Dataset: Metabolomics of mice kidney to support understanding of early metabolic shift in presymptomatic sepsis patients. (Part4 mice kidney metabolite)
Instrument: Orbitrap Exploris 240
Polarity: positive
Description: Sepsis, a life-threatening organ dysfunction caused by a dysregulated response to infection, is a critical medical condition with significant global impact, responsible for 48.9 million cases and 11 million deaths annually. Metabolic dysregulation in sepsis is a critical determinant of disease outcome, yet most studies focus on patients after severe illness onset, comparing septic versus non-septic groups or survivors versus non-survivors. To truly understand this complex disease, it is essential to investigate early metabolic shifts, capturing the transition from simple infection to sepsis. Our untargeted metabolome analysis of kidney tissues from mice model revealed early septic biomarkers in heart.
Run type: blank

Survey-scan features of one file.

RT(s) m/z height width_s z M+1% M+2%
106 203.223 4.7e4 154 - - -
106 192.123 4.3e4 4 - - -
108 97.040 3.0e4 157 - - -
111 295.892 4.1e4 81 - - -
112 224.139 5.5e4 9 - - -
112 254.139 3.7e4 12 - - -
113 159.013 1.1e5 38 - - -
113 422.804 3.1e4 154 - - -
113 119.070 2.9e4 17 - - -
113 102.972 2.4e4 7 - - -
113 167.091 2.9e5 19 1 8 -
113 75.044 4.0e4 16 - - -
114 132.958 2.7e5 50 - - -
114 431.819 9.3e4 23 1 19 -
114 81.053 6.5e4 20 - - -
114 163.977 3.7e4 26 - - -
114 225.126 3.7e4 9 - - -
114 88.968 3.2e4 20 - - -
115 131.070 4.1e4 22 - - -
115 149.081 3.2e4 21 - - -
115 115.039 3.0e4 42 - - -
115 192.972 2.7e4 59 - - -
115 271.227 2.5e4 243 - - -
116 149.961 4.1e4 46 - - -
116 322.916 3.4e4 51 - - -
116 103.979 2.4e4 34 - - -
116 258.901 2.5e4 46 - - -
117 189.073 1.6e5 16 - - -
117 146.118 1.3e5 16 - - -
119 114.066 9.6e4 5 - - -
122 150.969 1.7e5 58 - - -
122 104.963 7.7e4 54 - - -
123 261.894 3.5e4 152 - - -
123 145.954 2.8e4 201 - - -
124 266.912 2.4e4 153 - - -
129 114.066 9.4e4 51 - - -
131 106.086 3.0e5 4 - - -
131 156.063 5.0e4 4 - - -
136 185.185 7.9e4 5 - - -
136 97.966 4.1e4 150 - - -
142 96.982 6.8e4 154 - - -
148 152.107 3.3e4 39 - - -
156 677.335 2.5e4 244 - - -
157 104.071 2.2e5 5 - - -
157 86.060 1.0e5 9 - - -
161 135.969 4.2e5 6 - - -
161 80.049 3.8e5 13 - - -
170 119.959 1.2e5 76 - - -
172 135.969 4.2e5 16 1 2 -
172 133.974 2.7e4 170 - - -
172 88.112 2.5e4 9 - - -
176 192.159 4.8e4 5 - - -
178 306.895 2.7e4 144 - - -
191 135.969 3.9e5 17 - - -
191 90.948 7.8e4 133 - - -
191 176.000 2.6e4 38 - - -
192 80.049 4.5e5 38 - - -
192 114.066 9.2e4 32 - - -
192 266.873 2.9e4 151 - - -
199 119.959 1.1e5 14 - - -
199 237.221 2.6e4 243 - - -
201 135.969 4.2e5 14 1 3 -
212 135.969 4.3e5 33 - - -
212 137.970 7.9e4 154 - - -
212 152.057 3.0e4 5 - - -
213 114.066 9.3e4 27 - - -
213 336.803 5.3e4 125 - - -
213 87.968 5.2e4 157 - - -
217 119.959 1.2e5 21 - - -
218 181.951 3.4e4 123 - - -
222 80.049 4.6e5 39 - - -
226 264.873 3.0e5 157 - - -
226 281.899 9.4e4 155 - - -
226 464.723 5.8e4 145 - - -
226 246.862 5.2e4 156 - - -
227 235.894 2.5e4 119 - - -
231 262.877 4.5e4 154 - - -
231 263.889 2.6e5 154 - - -
231 148.097 7.9e4 10 - - -
231 136.953 7.5e4 114 - - -
231 107.974 5.4e4 121 - - -
231 294.884 3.6e4 130 - - -
231 139.965 3.3e4 152 - - -
232 481.725 3.4e4 154 - - -
235 72.937 7.1e4 176 - - -
236 318.792 6.4e4 154 - - -
237 281.876 2.7e4 117 - - -
237 96.159 2.9e5 2 - - -
237 282.883 1.3e5 155 - - -
238 119.959 1.2e5 7 - - -
238 136.986 4.9e4 177 - - -
239 95.153 1.2e5 2 - - -
240 142.156 5.4e4 6 - - -
240 487.944 5.1e4 7 - - -
240 221.113 3.7e4 8 - - -
240 264.071 3.0e4 7 - - -
240 92.996 2.8e4 15 - - -
241 119.959 1.2e5 3 - - -
241 359.041 7.8e4 7 - - -
241 505.357 6.9e4 3 - - -
241 504.855 6.3e4 3 - - -
241 718.473 5.7e4 3 - - -
241 283.093 5.6e4 5 - - -
241 578.324 4.9e4 4 1 33 -
241 159.946 4.1e4 112 - - -
241 273.108 3.9e4 6 - - -
241 373.218 3.8e4 5 - - -
241 405.022 3.4e4 6 - - -
241 308.249 3.3e4 6 - - -
241 699.932 3.0e4 3 2 74 -
241 410.002 2.4e4 8 - - -
242 73.969 3.5e5 153 - - -
242 477.391 3.2e5 4 - - -
242 478.398 1.9e5 4 1 19 -
242 337.241 1.8e5 4 1 16 20
242 383.247 1.8e5 4 1 16 -
242 382.239 1.4e5 5 - - -
242 531.815 1.3e5 3 2 104 -
242 164.147 1.3e5 6 - - -
242 618.548 1.2e5 4 1 33 -
242 813.625 1.1e5 4 1 47 -
242 360.025 8.5e4 7 - - -
242 134.961 8.5e4 115 - - -
242 287.087 8.4e4 6 - - -
242 143.162 7.8e4 5 - - -
242 617.542 6.7e4 3 - - -
242 483.172 6.4e4 5 - - -
242 259.092 6.1e4 6 - - -
242 812.619 5.8e4 3 - - -
242 240.094 4.9e4 6 - - -
242 673.474 4.4e4 3 - - -
242 260.100 4.4e4 5 - - -
242 132.065 4.1e4 9 - - -
242 434.779 3.3e4 3 - - -
242 672.470 3.2e4 3 - - -
242 359.223 3.0e4 3 - - -
242 575.431 2.8e4 3 - - -
242 717.468 2.7e4 3 - - -
242 583.096 2.7e4 5 - - -
242 528.169 2.7e4 3 - - -
242 577.318 2.6e4 3 - - -
242 226.117 2.4e4 6 - - -
242 140.152 3.4e5 3 - - -
242 476.385 9.3e4 4 - - -
242 531.315 7.3e4 3 - - -
242 336.235 4.8e4 4 - - -
242 504.352 4.0e4 3 - - -
242 530.814 3.5e4 3 - - -
242 515.846 3.0e4 3 2 97 -
242 246.085 2.9e4 6 - - -
242 458.942 2.8e4 6 - - -
242 276.873 2.8e4 121 - - -
242 515.344 2.7e4 3 - - -
242 77.965 2.6e4 6 - - -
242 361.041 2.4e4 6 - - -
243 241.083 1.1e5 6 - - -
243 381.233 3.2e4 4 - - -
243 475.378 2.4e4 3 - - -
244 94.147 1.9e5 5 - - -
245 252.144 9.6e4 19 - - -
245 139.146 5.1e4 4 - - -
245 93.140 2.7e4 5 - - -
247 119.086 2.5e4 193 - - -
249 463.808 2.6e4 14 - - -
250 257.248 1.1e5 304 - - -
250 94.065 4.4e4 8 - - -
250 462.825 9.3e4 21 - - -
250 163.940 9.0e4 120 - - -
250 96.982 4.6e4 68 - - -
250 480.836 4.5e4 14 - - -
250 180.967 3.2e4 118 - - -
251 162.956 2.1e5 124 - - -
251 90.971 1.1e5 38 - - -
251 467.801 5.7e4 64 - - -
251 97.966 2.8e4 13 - - -
252 363.790 6.8e4 85 1 18 20
252 470.812 6.5e4 17 - - -
252 381.801 5.9e4 68 - - -
252 482.834 3.6e4 15 - - -
253 484.828 1.0e5 45 1 17 -
253 336.803 4.4e4 47 - - -
253 488.822 4.2e4 13 - - -
253 505.831 2.5e4 22 - - -
253 114.066 9.2e4 25 - - -
253 79.956 8.4e4 72 - - -
253 485.811 6.2e4 69 - - -
253 178.123 3.8e4 11 - - -
253 240.123 3.2e4 7 - - -
253 460.830 2.6e4 17 - - -
254 148.977 1.7e5 69 - - -
254 103.050 8.3e4 16 - - -
254 400.801 4.9e4 57 - - -
255 118.966 1.7e5 50 - - -
255 254.139 1.1e5 6 - - -
255 81.954 4.7e4 55 - - -
255 109.101 2.6e4 243 - - -
255 81.053 1.2e5 6 - - -
256 294.908 3.9e4 31 - - -
256 125.032 2.5e4 26 - - -
257 84.044 2.1e5 162 - - -
